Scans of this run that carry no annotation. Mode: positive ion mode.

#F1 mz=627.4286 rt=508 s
133.1060 <5> 321.2390 <4> 323.1626 <5> 325.2078 <100> 326.2110 <18> 327.2177 <7> 347.1881 <6> 349.2082 <27>

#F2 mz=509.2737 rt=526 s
135.1243 <4> 137.0580 <6> 149.0964 <4> 157.1245 <5> 193.0877 <3> 197.0800 <3> 197.1160 <3> 205.0885 <5> 209.0833 <4> 223.1241 <3>
233.0693 <3> 283.2522 <5> 356.1501 <3> 377.2254 <3> 389.3286 <4> 453.2118 <12> 454.2198 <5> 509.2755 <100>

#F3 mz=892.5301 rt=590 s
184.0734 <12> 230.1280 <6> 267.1232 <7> 435.2187 <5> 449.2549 <8> 476.2342 <6> 505.2298 <11> 756.4680 <7> 756.5569 <100> 757.5638 <32>
758.5562 <18> 890.5066 <7>

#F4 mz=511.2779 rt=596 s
123.0389 <8> 142.9413 <100> 144.9355 <10> 149.0781 <6> 163.0748 <9> 176.0777 <7> 191.0738 <6> 207.0940 <5> 213.1159 <6> 219.0703 <6>
221.1505 <6> 222.9099 <6> 223.0910 <6> 233.1421 <6> 237.1152 <11> 281.1104 <5> 283.2539 <12> 317.1354 <7> 328.2370 <6>

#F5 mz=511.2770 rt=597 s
81.0791 <7> 123.0396 <9> 134.9983 <6> 140.0873 <6> 142.9411 <100> 147.1165 <7> 160.0401 <6> 160.9507 <8> 167.0717 <6> 179.0742 <10>
181.0460 <8> 181.0833 <15> 195.0933 <7> 207.0937 <6> 220.0590 <6> 226.9972 <5> 237.9830 <6> 253.0911 <7> 256.2628 <13> 265.1121 <6>
279.1905 <6> 283.2572 <9> 323.1825 <7>

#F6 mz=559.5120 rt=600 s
86.1042 <5> 123.1138 <5> 127.0760 <6> 134.0215 <6> 139.0739 <6> 145.1390 <6> 171.0876 <5> 181.0821 <13> 183.0622 <5> 193.0878 <6>
218.9254 <7> 222.8674 <7> 226.9507 <10> 240.9214 <5> 257.1110 <5> 269.0883 <6> 291.1576 <7> 337.1312 <6> 369.1830 <7> 466.8701 <5>
559.5122 <100>

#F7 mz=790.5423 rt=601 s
104.1118 <6> 123.0502 <7> 135.0046 <6> 164.9236 <6> 184.0743 <100> 185.0758 <8> 186.1258 <8> 200.9250 <7> 226.9520 <10> 270.9718 <12>
299.1887 <6> 315.0015 <11> 320.9219 <6> 334.2436 <7> 336.1772 <6> 352.9087 <6> 387.2855 <7> 391.1340 <6> 519.2715 <8> 603.5411 <6>
622.4769 <6> 649.5168 <13>

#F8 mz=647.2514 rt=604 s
142.9407 <46> 164.9223 <100> 232.9072 <35> 341.1404 <5> 511.2664 <6> 645.5021 <5>

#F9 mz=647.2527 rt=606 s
117.0954 <5> 142.9408 <18> 164.9212 <100> 171.0731 <5> 177.1129 <4> 232.9075 <40> 239.1080 <5> 340.1837 <5> 645.4923 <5>

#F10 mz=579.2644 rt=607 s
123.0468 <5> 135.0067 <5> 142.9405 <33> 164.9230 <100> 166.9161 <12> 282.2794 <8> 299.3080 <6>

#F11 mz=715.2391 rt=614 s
142.9417 <13> 164.9221 <62> 166.9182 <6> 200.9521 <7> 226.9507 <4> 232.9073 <100> 237.1024 <4> 253.2614 <5> 264.2740 <6> 274.9285 <4>
293.1442 <5> 295.1544 <4> 300.8936 <4> 323.1727 <4> 469.2825 <4>

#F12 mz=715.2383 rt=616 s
123.0456 <5> 132.0883 <5> 134.0162 <5> 135.0062 <8> 137.0543 <5> 142.9409 <15> 144.1073 <5> 164.9222 <73> 181.0846 <7> 184.0732 <5>
193.0809 <9> 209.0719 <5> 210.9268 <8> 211.2062 <5> 226.9562 <5> 232.8601 <7> 232.9086 <100> 234.9053 <6> 247.2343 <6> 252.2623 <9>
257.1386 <6> 264.2671 <31> 272.2578 <7> 282.2806 <7> 300.8942 <10> 315.0250 <5> 347.2974 <5> 383.2187 <6> 416.8987 <5> 425.2363 <8>
429.1975 <5> 506.4895 <9> 518.4818 <10> 519.5441 <5> 536.4916 <14> 713.4695 <7>

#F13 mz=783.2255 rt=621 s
86.0993 <6> 101.0782 <7> 120.9654 <7> 135.0040 <7> 142.9416 <12> 146.9854 <6> 158.9625 <6> 164.9240 <12> 184.0735 <27> 186.9944 <7>
226.9474 <7> 232.9080 <100> 295.1523 <8> 300.8928 <10> 315.0023 <6> 323.1506 <5> 363.3008 <5> 366.9092 <7> 378.9188 <5> 381.2020 <5>
410.2160 <6> 579.5241 <6> 725.5123 <7> 781.2308 <6>

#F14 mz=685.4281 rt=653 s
123.0840 <5> 141.0953 <7> 158.9658 <12> 177.1087 <5> 181.0813 <6> 206.9224 <5> 222.1549 <5> 232.9923 <5> 295.1501 <12> 371.1955 <5>
381.1890 <6> 383.1404 <6> 385.2086 <5> 390.8467 <5> 414.2203 <6> 439.2301 <8> 451.2584 <5> 497.2770 <5> 574.7452 <5> 617.5211 <6>
619.5122 <6> 620.4896 <5> 625.5098 <6> 683.6283 <6> 685.4382 <100>

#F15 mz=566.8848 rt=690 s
103.0147 <5> 111.0855 <7> 123.0478 <8> 131.0753 <7> 158.9691 <7> 163.0352 <7> 177.0142 <7> 194.0866 <6> 196.0641 <6> 204.0273 <6>
226.9505 <100> 249.1436 <7> 251.1200 <8> 253.1324 <12> 283.1125 <6> 296.1362 <5> 305.1257 <5> 307.1489 <6> 309.1581 <6> 335.1152 <8>
339.1292 <6> 362.9177 <12> 365.1372 <6> 435.1920 <7> 436.1949 <7> 505.3440 <6> 565.2737 <11> 565.3325 <6>

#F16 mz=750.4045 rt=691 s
101.0686 <6> 109.0623 <5> 158.9691 <5> 161.0921 <5> 197.0737 <8> 226.9463 <9> 229.1528 <6> 251.0742 <5> 251.1668 <7> 270.9766 <14>
359.0985 <6> 372.1975 <5> 379.1719 <5> 382.1831 <5> 385.2653 <6> 406.2129 <6> 409.2152 <8> 574.5272 <5> 694.3477 <6> 709.3750 <100>
710.3197 <6> 710.3766 <45> 711.3740 <61> 712.3633 <14>

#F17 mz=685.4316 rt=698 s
109.0327 <7> 119.0020 <5> 121.0612 <5> 123.0452 <7> 123.0838 <5> 137.0632 <6> 148.9636 <6> 149.1358 <8> 163.0071 <6> 177.0163 <6>
181.0454 <5> 193.0856 <6> 195.0576 <5> 223.0952 <5> 245.0377 <5> 253.0622 <5> 253.1074 <7> 253.1424 <6> 269.1302 <6> 305.1777 <6>
329.1319 <5> 345.0624 <5> 351.1742 <8> 391.1729 <5> 413.2250 <6> 451.1776 <5> 474.2517 <5> 502.2084 <5> 515.4536 <5> 567.2783 <5>
683.4317 <6> 685.4329 <100>

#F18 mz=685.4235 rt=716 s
135.0269 <36> 136.1001 <38> 141.0916 <40> 149.0670 <38> 162.0416 <51> 163.0977 <38> 179.0670 <38> 181.0864 <100> 193.0645 <82> 195.1283 <44>
201.1359 <39> 209.0954 <58> 213.0385 <39> 225.0985 <42> 235.1443 <37> 237.1283 <41> 257.0551 <44> 271.0519 <39> 276.1376 <37> 279.1484 <51>
281.1529 <37> 297.1297 <41> 349.1940 <37> 410.2007 <39> 454.8950 <40> 487.3261 <48> 559.3890 <38> 581.6362 <46> 614.5382 <40> 615.6003 <64>

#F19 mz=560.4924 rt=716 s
123.0581 <100> 133.0078 <57> 162.0797 <58> 167.1094 <49> 193.0781 <64> 240.9079 <55> 317.2164 <52> 333.2481 <56> 383.1264 <54> 503.3945 <55>
557.5133 <50>

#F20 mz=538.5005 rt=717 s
121.0367 <5> 136.1060 <6> 149.0760 <6> 163.1041 <5> 181.1197 <5> 183.1118 <7> 195.1231 <6> 209.0848 <6> 224.1089 <6> 235.1403 <6>
251.1109 <6> 252.2759 <10> 252.3087 <19> 253.2837 <7> 256.2724 <7> 264.3031 <100> 265.2844 <29> 265.3133 <25> 281.1706 <5> 282.2974 <12>
282.3250 <41> 283.3187 <16> 295.1989 <5> 311.3483 <6> 323.2096 <7> 329.1788 <6> 329.2158 <6> 331.2148 <6> 351.1765 <5> 357.2490 <5>
409.2821 <6> 536.5781 <8> 536.6274 <6>

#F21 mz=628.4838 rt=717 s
123.0582 <4> 137.0592 <5> 181.1049 <5> 197.0652 <4> 237.1393 <5> 560.4083 <25> 560.4488 <21> 560.5179 <50> 560.5630 <100> 561.4038 <7>
561.4474 <5> 561.5121 <24> 561.5640 <28> 562.5165 <6> 562.5739 <6> 563.4590 <4>

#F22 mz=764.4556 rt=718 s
90.9899 <29> 101.0838 <18> 104.1187 <6> 158.9830 <90> 161.0371 <6> 184.0945 <11> 185.1439 <7> 226.9710 <100> 227.9656 <9> 229.0169 <5>
229.0419 <8> 242.9530 <6> 307.1838 <6> 311.1766 <7> 356.1087 <6> 379.2932 <6> 399.1761 <6> 469.2614 <6> 560.5128 <6> 561.5038 <6>
625.5794 <6>

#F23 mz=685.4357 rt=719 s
685.5102 <100>

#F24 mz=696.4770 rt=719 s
161.0139 <5> 205.1434 <6> 226.9684 <5> 471.3262 <4> 551.3906 <4> 560.5436 <100> 561.5486 <32> 562.5175 <7> 562.5563 <10>

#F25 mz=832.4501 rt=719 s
158.9886 <18> 226.9741 <100> 294.9747 <7> 560.5524 <13> 561.5773 <4>

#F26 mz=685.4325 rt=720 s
685.5159 <100>

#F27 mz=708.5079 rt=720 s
217.0768 <4> 439.2539 <10> 495.3234 <63> 496.3199 <23> 551.2919 <4> 551.3863 <95> 552.3935 <29> 553.3958 <6> 553.4396 <5> 607.4604 <100>
608.4586 <39> 609.4480 <13> 609.4911 <6> 663.5352 <66> 664.5355 <38> 665.4851 <4> 665.5321 <9> 665.5921 <7>

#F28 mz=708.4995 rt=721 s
148.1341 <4> 227.0036 <5> 439.2395 <11> 439.3010 <10> 495.3096 <51> 495.3506 <48> 495.3707 <53> 496.2679 <8> 496.3134 <28> 496.3560 <19>
497.3311 <5> 551.3721 <100> 551.4401 <53> 552.4036 <40> 553.3770 <8> 553.4195 <11> 607.4451 <82> 607.5183 <64> 608.4308 <38> 608.4792 <30>
609.4467 <13> 609.5302 <5> 663.5088 <49> 663.6003 <42> 664.4932 <25> 664.5902 <26> 664.6561 <6> 665.5297 <6> 665.5950 <9>

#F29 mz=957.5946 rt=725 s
161.1575 <5> 198.0692 <6> 226.9880 <59> 227.9877 <9> 271.0193 <9> 291.1620 <8> 291.2051 <14> 293.1779 <17> 293.2174 <23> 295.1588 <11>
295.1996 <100> 296.0521 <7> 296.2051 <10> 297.1681 <12> 297.2153 <7> 325.1757 <5> 421.2840 <6> 504.2009 <6> 685.4987 <10> 685.5598 <6>
857.9000 <5>

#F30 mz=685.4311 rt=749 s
91.0089 <11> 123.0768 <25> 195.1542 <13> 263.1901 <11> 310.1864 <12> 311.2292 <12> 323.2417 <16> 325.3107 <12> 361.2973 <10> 365.2401 <12>
399.1213 <10> 415.3352 <12> 615.4788 <11> 615.6644 <100> 616.6691 <51> 617.6873 <10> 683.7407 <13>

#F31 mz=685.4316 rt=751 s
159.0106 <11> 161.0628 <10> 181.0982 <13> 181.1313 <11> 195.1514 <19> 197.1279 <17> 209.1369 <10> 211.1532 <17> 223.1837 <11> 227.0056 <12>
245.1078 <12> 251.1521 <10> 311.2302 <10> 325.2526 <13> 339.2675 <11> 343.2831 <12> 367.3014 <9> 385.2799 <17> 399.2802 <10> 404.4447 <11>
411.3763 <10> 412.3726 <11> 415.2446 <12> 436.2095 <10> 441.3105 <10> 479.4203 <15> 615.5859 <14> 615.6527 <100> 616.6551 <40> 617.6616 <12>
683.8212 <15>

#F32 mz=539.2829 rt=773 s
90.9912 <16> 102.1063 <20> 109.1180 <16> 123.0564 <37> 123.0925 <13> 133.0021 <26> 135.0183 <80> 137.0724 <13> 138.0813 <12> 179.0871 <25>
181.1028 <25> 193.0989 <13> 195.1121 <15> 197.0976 <23> 200.9701 <13> 209.0977 <15> 221.1390 <20> 223.1173 <16> 233.1429 <12> 235.1159 <12>
235.1474 <17> 237.1309 <30> 251.1470 <23> 256.2882 <100> 264.2921 <20> 277.1316 <11> 277.1694 <12> 279.1791 <14> 282.3043 <81> 283.2886 <34>
284.3207 <46> 295.1812 <15> 309.1602 <16> 311.3228 <45> 312.3222 <17> 409.2679 <13>

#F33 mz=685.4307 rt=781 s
125.0235 <52> 181.0910 <94> 197.0874 <95> 207.1089 <52> 219.0905 <61> 221.0922 <60> 221.1189 <70> 226.9591 <100> 235.1416 <76> 243.0357 <52>
249.1148 <48> 251.1300 <50> 267.9877 <48> 276.1816 <47> 293.2165 <52> 303.0917 <71> 304.1632 <54> 309.1765 <64> 311.1464 <52> 356.0908 <53>
358.1631 <69> 361.1679 <65> 369.1960 <91> 383.1971 <58> 415.1065 <48> 451.2282 <52> 480.3932 <49> 481.1042 <47>

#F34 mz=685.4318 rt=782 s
123.0458 <67> 163.0057 <39> 164.0897 <67> 176.0685 <41> 178.0973 <37> 193.0889 <48> 206.0997 <41> 213.0162 <42> 214.9918 <41> 237.1076 <72>
265.1369 <43> 273.0754 <37> 277.1111 <49> 279.1540 <44> 293.1467 <48> 371.2022 <38> 387.2469 <44> 416.9818 <45> 437.2184 <44> 457.1270 <46>
481.2816 <51> 484.2864 <39> 530.2831 <39> 574.1218 <39> 574.5331 <46> 616.5709 <50> 619.0120 <39> 619.5452 <100>

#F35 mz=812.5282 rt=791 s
146.9841 <8> 147.9847 <4> 184.0751 <100> 185.0819 <6> 203.1840 <4> 207.9977 <34> 625.5216 <4> 627.5262 <14> 628.5404 <8> 810.6255 <5>

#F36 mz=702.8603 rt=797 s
158.9663 <16> 226.9522 <100> 294.9406 <10> 362.9218 <10> 430.9151 <5>

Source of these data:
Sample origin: Mus musculus
Instrument: maXis 4G
Extract: methanol-water (7:3)
Treatment: PLT bile acid gavage
Material: ileum
Dataset: Bile acids gavage experiment
